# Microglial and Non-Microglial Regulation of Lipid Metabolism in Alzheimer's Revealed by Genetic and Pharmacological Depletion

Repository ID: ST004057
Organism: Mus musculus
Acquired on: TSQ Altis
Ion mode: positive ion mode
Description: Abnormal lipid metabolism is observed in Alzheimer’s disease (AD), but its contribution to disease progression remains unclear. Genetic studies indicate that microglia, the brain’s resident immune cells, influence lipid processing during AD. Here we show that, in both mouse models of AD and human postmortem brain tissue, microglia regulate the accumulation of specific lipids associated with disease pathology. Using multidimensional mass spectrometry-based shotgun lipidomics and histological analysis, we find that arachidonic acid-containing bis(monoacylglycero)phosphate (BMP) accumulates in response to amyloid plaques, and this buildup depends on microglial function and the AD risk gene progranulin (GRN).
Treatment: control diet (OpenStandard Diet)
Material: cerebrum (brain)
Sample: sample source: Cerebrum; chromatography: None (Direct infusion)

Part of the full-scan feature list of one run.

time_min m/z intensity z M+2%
1.86 706.7 2.9e5 - -
1.86 687.6 2.7e5 - -
1.86 956.2 2.6e5 - -
1.86 965.6 2.4e5 - -
1.86 962.9 2.2e5 - -
1.86 954.2 1.8e5 - -
1.86 668.1 1.4e5 - -
1.86 650.6 1.3e5 - -
1.86 628.8 1.2e5 - -
1.87 629.3 4.2e5 - -
1.87 883.9 2.3e5 - -
1.87 942.2 2.2e5 - -
1.87 895.1 2.1e5 - -
1.87 881.2 2.0e5 - -
1.87 684.9 1.9e5 - -
1.87 713.1 1.8e5 - -
1.88 899.3 3.7e5 - -
1.88 877.4 2.3e5 - -
1.88 987.3 2.1e5 - -
1.88 919.1 2.1e5 - -
1.88 623.9 2.0e5 - -
1.90 916.0 4.7e5 1 -
1.90 981.1 2.5e5 - -
1.90 931.9 2.2e5 - -
1.91 721.1 3.0e5 - -
1.92 983.9 2.1e5 - -
1.94 914.2 2.3e5 - -
1.95 978.1 2.7e5 - -
1.95 969.7 2.1e5 - -
